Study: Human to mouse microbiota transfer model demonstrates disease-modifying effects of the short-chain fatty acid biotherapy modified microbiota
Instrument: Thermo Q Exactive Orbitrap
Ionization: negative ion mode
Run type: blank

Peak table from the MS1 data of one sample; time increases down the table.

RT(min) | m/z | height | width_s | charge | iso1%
11.94 | 613.2966 | 1.2e5 | 45 | - | -
11.94 | 855.7185 | 7.3e4 | 8 | - | -
11.96 | 724.7642 | 1.3e5 | 7 | - | -
11.96 | 166.9829 | 1.2e5 | 32 | - | -
11.96 | 119.0348 | 5.3e4 | 10 | - | -
11.96 | 268.9114 | 4.5e4 | 9 | - | -
11.97 | 686.2765 | 1.4e5 | 14 | - | -
11.97 | 719.2607 | 1.3e5 | 9 | - | -
11.97 | 939.6958 | 1.2e5 | 22 | - | -
11.97 | 852.7118 | 1.0e5 | 8 | - | -
11.97 | 417.9743 | 5.6e4 | 8 | - | -
11.99 | 789.4008 | 1.7e5 | 30 | - | -
11.99 | 772.7412 | 9.1e4 | 8 | - | -
11.99 | 142.0507 | 7.2e4 | 7 | - | -
11.99 | 91.6382 | 7.2e4 | 6 | - | -
11.99 | 629.7830 | 7.1e4 | 6 | - | -
12.00 | 523.8192 | 1.4e5 | 18 | - | -
12.00 | 122.9764 | 1.4e5 | 37 | - | -
12.00 | 886.7185 | 1.3e5 | 39 | - | -
12.00 | 864.7269 | 1.1e5 | 18 | - | -
12.00 | 200.9416 | 6.9e4 | 6 | - | -
12.02 | 184.9508 | 1.2e5 | 8 | - | -
12.02 | 738.1077 | 1.1e5 | 20 | - | -
12.03 | 290.0290 | 1.1e5 | 66 | - | -
12.03 | 154.0511 | 7.6e4 | 6 | - | -
12.03 | 272.0184 | 7.2e4 | 9 | - | -
12.03 | 858.0380 | 6.8e4 | 8 | - | -
12.03 | 456.8337 | 6.6e4 | 7 | - | -
12.05 | 749.7591 | 1.4e5 | 45 | - | -
12.05 | 769.7667 | 1.2e5 | 7 | - | -
12.05 | 716.7860 | 1.0e5 | 6 | - | -
12.05 | 235.1701 | 9.3e4 | 39 | - | -
12.05 | 826.7281 | 8.3e4 | 15 | - | -
12.05 | 1089.6306 | 7.6e4 | 8 | - | -
12.06 | 838.0552 | 1.3e5 | 9 | - | -
12.06 | 705.7963 | 1.0e5 | 17 | - | -
12.06 | 730.7829 | 9.7e4 | 11 | - | -
12.06 | 220.1791 | 6.1e4 | 10 | - | -
12.06 | 158.9885 | 5.8e4 | 5 | - | -
12.06 | 154.0873 | 4.7e4 | 7 | - | -
12.08 | 758.7744 | 1.2e5 | 8 | - | -
12.08 | 580.3131 | 8.2e4 | 17 | - | -
12.08 | 221.0824 | 7.4e4 | 7 | - | -
12.09 | 122.9766 | 1.6e5 | 14 | - | -
12.09 | 1003.6638 | 1.4e5 | 17 | - | -
12.09 | 666.2784 | 1.3e5 | 46 | - | -
12.09 | 663.8042 | 1.2e5 | 61 | - | -
12.09 | 614.7993 | 8.3e4 | 20 | - | -
12.09 | 683.7671 | 8.2e4 | 6 | - | -
12.09 | 652.8130 | 8.0e4 | 7 | - | -
12.09 | 141.9660 | 7.2e4 | 6 | - | -
12.09 | 184.9455 | 6.7e4 | 7 | - | -
12.09 | 128.9804 | 6.4e4 | 20 | - | -
12.09 | 283.9061 | 6.3e4 | 9 | - | -
12.09 | 115.0015 | 5.8e4 | 7 | - | -
12.11 | 944.0156 | 1.1e5 | 11 | - | -
12.11 | 347.8633 | 5.4e4 | 6 | - | -
12.11 | 100.0402 | 4.6e4 | 7 | - | -
12.13 | 736.7946 | 1.0e5 | 31 | - | -
12.13 | 713.4731 | 1.0e5 | 24 | - | -
12.13 | 144.9955 | 7.5e4 | 6 | - | -
12.14 | 188.9671 | 1.4e5 | 11 | - | -
12.14 | 1098.6469 | 1.4e5 | 76 | - | -
12.14 | 895.3591 | 1.0e5 | 13 | - | -
12.14 | 641.8225 | 9.9e4 | 9 | - | -
12.14 | 157.0867 | 5.9e4 | 6 | - | -
12.16 | 610.8223 | 1.8e5 | 47 | - | -
12.16 | 747.7868 | 9.1e4 | 7 | - | -
12.16 | 630.8324 | 7.3e4 | 13 | - | -
12.17 | 833.7363 | 1.2e5 | 6 | - | -
12.19 | 508.8354 | 1.3e5 | 29 | - | -
12.19 | 420.8754 | 1.1e5 | 14 | - | -
12.19 | 140.9722 | 9.7e4 | 36 | - | -
12.19 | 184.9396 | 8.8e4 | 7 | - | -
12.19 | 972.6771 | 8.3e4 | 10 | - | -
12.20 | 314.9179 | 1.4e5 | 70 | - | -
12.20 | 504.8586 | 1.2e5 | 19 | - | -
12.20 | 719.7622 | 1.2e5 | 45 | - | -
12.20 | 485.8520 | 9.4e4 | 18 | - | -
12.20 | 290.9317 | 5.5e4 | 9 | - | -
12.22 | 162.9366 | 8.8e4 | 7 | - | -
12.22 | 739.2574 | 8.4e4 | 7 | - | -
12.22 | 385.2337 | 7.9e4 | 10 | - | -
12.23 | 166.9425 | 1.5e5 | 14 | - | -
12.23 | 184.9950 | 1.1e5 | 10 | - | -
12.23 | 206.9295 | 1.0e5 | 14 | - | -
12.23 | 506.7932 | 7.6e4 | 8 | - | -
12.23 | 735.7500 | 7.3e4 | 7 | - | -
12.23 | 294.8696 | 7.2e4 | 8 | - | -
12.25 | 162.9740 | 1.2e5 | 9 | - | -
12.26 | 507.8347 | 1.8e5 | 44 | - | -
12.26 | 621.8127 | 1.7e5 | 35 | - | -
12.26 | 122.9754 | 1.6e5 | 11 | - | -
12.26 | 154.0510 | 9.0e4 | 19 | - | -
12.26 | 128.9804 | 9.0e4 | 42 | - | -
12.26 | 165.0190 | 8.7e4 | 12 | - | -
12.26 | 105.9358 | 8.5e4 | 7 | - | -
12.28 | 758.7591 | 1.3e5 | 19 | - | -
12.28 | 1142.6079 | 1.0e5 | 5 | - | -
12.30 | 473.8581 | 1.8e5 | 15 | - | -
12.30 | 813.7292 | 1.3e5 | 54 | - | -
12.30 | 325.9036 | 1.2e5 | 37 | - | -
12.30 | 202.9524 | 1.2e5 | 21 | - | -
12.30 | 170.9965 | 9.9e4 | 22 | - | -
12.30 | 822.7493 | 7.6e4 | 11 | - | -
12.31 | 273.9250 | 1.6e5 | 22 | - | -
12.31 | 931.6885 | 1.6e5 | 43 | - | -
12.31 | 768.7341 | 9.7e4 | 16 | - | -
12.31 | 727.7763 | 9.4e4 | 7 | - | -
12.31 | 92.0653 | 7.5e4 | 57 | - | -
12.33 | 652.7882 | 1.7e5 | 21 | - | -
12.33 | 368.8844 | 1.4e5 | 29 | - | -
12.33 | 184.9507 | 1.2e5 | 5 | - | -
12.33 | 458.8266 | 1.0e5 | 14 | - | -
12.33 | 852.7132 | 9.6e4 | 7 | - | -
12.34 | 1003.6649 | 1.2e5 | 19 | - | -
12.34 | 580.3115 | 1.0e5 | 6 | - | -
12.34 | 641.8226 | 9.1e4 | 14 | - | -
12.34 | 101.0605 | 6.3e4 | 19 | - | -
12.36 | 442.8600 | 1.5e5 | 40 | - | -
12.36 | 157.0868 | 7.8e4 | 23 | - | -
12.36 | 408.8541 | 7.5e4 | 8 | - | -
12.36 | 134.9612 | 7.0e4 | 6 | - | -
12.37 | 256.9265 | 1.7e5 | 53 | - | -
12.37 | 485.8522 | 9.9e4 | 8 | - | -
12.37 | 143.0347 | 5.9e4 | 13 | - | -
12.39 | 295.4050 | 1.4e5 | 19 | - | -
12.39 | 557.8405 | 9.6e4 | 17 | - | -
12.39 | 269.0454 | 9.4e4 | 35 | - | -
12.39 | 91.6382 | 8.3e4 | 20 | - | -
12.40 | 736.7959 | 1.5e5 | 37 | - | -
12.40 | 560.3140 | 7.6e4 | 7 | - | -
12.42 | 122.9767 | 1.8e5 | 7 | - | -
12.42 | 144.9871 | 1.4e5 | 47 | - | -
12.42 | 853.7510 | 7.3e4 | 9 | - | -
12.42 | 606.7798 | 6.8e4 | 16 | - | -
12.42 | 281.2352 | 6.6e4 | 7 | - | -
12.43 | 188.9162 | 1.6e5 | 7 | - | -
12.43 | 297.2434 | 1.4e5 | 19 | - | -
12.43 | 228.9008 | 1.2e5 | 8 | - | -
12.43 | 694.8066 | 1.1e5 | 12 | - | -
12.43 | 739.2568 | 1.1e5 | 6 | - | -
12.43 | 614.8005 | 8.6e4 | 5 | - | -
12.43 | 547.8272 | 7.1e4 | 22 | - | -
12.43 | 456.8333 | 6.9e4 | 9 | - | -
12.45 | 970.6833 | 1.5e5 | 33 | - | -
12.45 | 746.7490 | 1.3e5 | 14 | - | -
12.45 | 177.0919 | 1.2e5 | 109 | - | -
12.45 | 724.7700 | 1.2e5 | 8 | - | -
12.45 | 662.7698 | 9.2e4 | 7 | - | -
12.45 | 166.0608 | 8.3e4 | 10 | - | -
12.45 | 142.9628 | 8.2e4 | 15 | - | -
12.45 | 141.9661 | 7.8e4 | 22 | - | -
12.47 | 144.9543 | 1.8e5 | 5 | - | -
12.47 | 239.9295 | 1.4e5 | 46 | - | -
12.47 | 166.9833 | 1.1e5 | 15 | - | -
12.47 | 222.9246 | 8.6e4 | 45 | - | -
12.47 | 116.9343 | 8.6e4 | 39 | - | -
12.47 | 357.9074 | 6.4e4 | 8 | - | -
12.47 | 129.0555 | 6.1e4 | 7 | - | -
12.48 | 162.9338 | 1.4e5 | 5 | - | -
12.48 | 122.9805 | 1.4e5 | 8 | - | -
12.48 | 392.8538 | 1.2e5 | 73 | - | -
12.48 | 609.7868 | 1.1e5 | 9 | - | -
12.48 | 290.0291 | 1.1e5 | 26 | - | -
12.48 | 137.1045 | 8.8e4 | 21 | - | -
12.48 | 166.9302 | 8.5e4 | 5 | - | -
12.48 | 145.9706 | 7.7e4 | 8 | - | -
12.48 | 126.0560 | 6.2e4 | 7 | - | -
12.50 | 767.4105 | 1.8e5 | 15 | - | -
12.50 | 312.0110 | 1.5e5 | 74 | - | -
12.50 | 184.9951 | 1.1e5 | 5 | - | -
12.50 | 769.7676 | 1.0e5 | 10 | - | -
12.50 | 144.9952 | 9.6e4 | 8 | - | -
12.50 | 162.9841 | 9.0e4 | 11 | - | -
12.51 | 158.9440 | 1.4e5 | 25 | - | -
12.51 | 919.6977 | 1.3e5 | 7 | - | -
12.51 | 105.9358 | 7.5e4 | 18 | - | -
12.51 | 385.2343 | 6.3e4 | 6 | - | -
12.53 | 749.7584 | 1.4e5 | 52 | - | -
12.53 | 855.7234 | 1.1e5 | 19 | - | -
12.54 | 643.7950 | 1.1e5 | 57 | - | -
12.54 | 142.0507 | 5.1e4 | 7 | - | -
12.56 | 377.9824 | 9.8e4 | 96 | - | -
12.56 | 274.9256 | 9.0e4 | 20 | - | -
12.56 | 233.1548 | 7.0e4 | 9 | - | -
12.57 | 184.9506 | 1.5e5 | 49 | - | -
12.57 | 705.7947 | 9.3e4 | 19 | - | -
12.57 | 184.0613 | 9.1e4 | 21 | - | -
12.57 | 292.9119 | 8.1e4 | 5 | - | -
12.57 | 772.2425 | 7.9e4 | 8 | - | -
12.57 | 375.8707 | 7.3e4 | 11 | - | -
12.57 | 94.9834 | 4.2e4 | 9 | - | -
12.59 | 284.2676 | 1.0e5 | 41 | - | -
12.59 | 485.8520 | 8.8e4 | 38 | - | -
12.59 | 270.9286 | 7.5e4 | 16 | - | -
12.59 | 826.7260 | 7.5e4 | 11 | - | -
12.59 | 470.8364 | 7.4e4 | 11 | - | -
12.59 | 724.7661 | 7.3e4 | 7 | - | -
12.60 | 352.8937 | 1.4e5 | 19 | - | -
